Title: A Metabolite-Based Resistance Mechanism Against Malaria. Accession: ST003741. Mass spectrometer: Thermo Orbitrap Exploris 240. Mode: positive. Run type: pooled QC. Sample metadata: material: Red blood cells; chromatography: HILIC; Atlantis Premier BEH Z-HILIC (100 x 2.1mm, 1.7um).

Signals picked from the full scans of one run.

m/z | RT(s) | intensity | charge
762.0490 | 924 | 5.2e4 | -
125.9860 | 925 | 3.3e5 | -
888.1746 | 925 | 8.7e4 | -
798.5260 | 926 | 1.1e5 | -
845.6633 | 926 | 1.1e5 | -
844.8863 | 926 | 9.6e4 | -
850.4459 | 926 | 7.9e4 | -
839.3845 | 926 | 7.4e4 | -
795.6307 | 926 | 7.3e4 | -
794.5757 | 926 | 7.2e4 | -
898.7007 | 926 | 7.2e4 | -
840.1087 | 926 | 6.1e4 | -
151.0349 | 926 | 6.0e4 | -
896.3457 | 926 | 5.5e4 | -
844.1091 | 927 | 1.1e5 | -
896.4673 | 927 | 9.3e4 | -
839.7762 | 927 | 9.1e4 | -
889.6456 | 927 | 6.9e4 | -
839.5542 | 927 | 6.5e4 | -
889.5860 | 927 | 6.1e4 | -
194.1171 | 927 | 3.0e5 | -
843.9454 | 927 | 2.5e5 | -
840.4981 | 927 | 1.8e5 | -
721.4299 | 927 | 1.0e5 | -
892.6451 | 927 | 8.8e4 | -
839.1082 | 927 | 6.9e4 | -
757.5013 | 928 | 2.6e5 | -
889.9982 | 928 | 1.3e5 | -
893.9358 | 928 | 9.9e4 | -
832.2709 | 928 | 9.8e4 | -
714.4744 | 928 | 6.3e4 | -
892.4686 | 928 | 5.8e4 | -
858.2797 | 928 | 5.5e4 | -
173.0781 | 928 | 5.3e4 | -
352.2452 | 928 | 5.1e4 | -
844.7763 | 929 | 1.9e5 | -
846.7739 | 929 | 1.4e5 | -
842.2768 | 929 | 1.4e5 | -
721.4780 | 929 | 1.1e5 | -
838.1069 | 929 | 1.1e5 | 2
838.9980 | 929 | 9.1e4 | -
800.4728 | 929 | 8.8e4 | -
891.5874 | 929 | 7.9e4 | -
801.4199 | 929 | 7.3e4 | -
842.1098 | 930 | 1.5e5 | -
756.4492 | 930 | 1.1e5 | -
800.2616 | 930 | 9.8e4 | -
895.4667 | 930 | 9.4e4 | -
891.9401 | 930 | 9.2e4 | -
888.3515 | 930 | 7.3e4 | -
802.0504 | 930 | 6.7e4 | -
841.6675 | 931 | 2.8e5 | -
840.3875 | 931 | 1.6e5 | -
798.2095 | 931 | 1.4e5 | -
796.1568 | 931 | 1.3e5 | -
844.2198 | 931 | 1.2e5 | -
892.1160 | 931 | 1.0e5 | -
758.6008 | 931 | 7.2e4 | -
850.3351 | 931 | 6.6e4 | -
799.6855 | 932 | 2.0e5 | -
759.7526 | 932 | 1.1e5 | -
798.7889 | 932 | 1.1e5 | -
894.1132 | 932 | 1.1e5 | -
890.2921 | 932 | 8.5e4 | -
896.7613 | 932 | 8.3e4 | -
892.8212 | 932 | 6.3e4 | -
847.8850 | 932 | 6.2e4 | -
894.3491 | 933 | 8.6e4 | -
845.0548 | 933 | 8.5e4 | -
846.5500 | 933 | 8.5e4 | -
794.3156 | 933 | 7.2e4 | -
891.6442 | 933 | 6.9e4 | -
838.7210 | 933 | 6.5e4 | -
846.9412 | 934 | 1.4e5 | -
797.8951 | 934 | 1.1e5 | -
850.3906 | 934 | 9.6e4 | -
796.5279 | 934 | 7.2e4 | -
721.5265 | 934 | 7.0e4 | -
758.8001 | 934 | 6.5e4 | -
847.4945 | 934 | 6.1e4 | -
721.3831 | 935 | 2.0e5 | -
757.0001 | 935 | 1.6e5 | -
846.8294 | 935 | 1.3e5 | -
844.1642 | 935 | 1.1e5 | -
796.0503 | 935 | 8.7e4 | -
839.4956 | 935 | 7.5e4 | -
194.1171 | 936 | 3.1e5 | -
721.3349 | 936 | 1.7e5 | -
796.2094 | 936 | 1.6e5 | -
798.5271 | 936 | 1.3e5 | -
838.1619 | 936 | 9.3e4 | -
892.5858 | 936 | 8.8e4 | -
714.8923 | 936 | 7.9e4 | -
837.1080 | 936 | 7.7e4 | -
858.1699 | 936 | 6.8e4 | -
838.5550 | 936 | 6.7e4 | -
794.9437 | 936 | 6.4e4 | -
368.2192 | 936 | 5.4e4 | -
250.1772 | 936 | 5.1e4 | -
321.6997 | 937 | 1.9e5 | 2
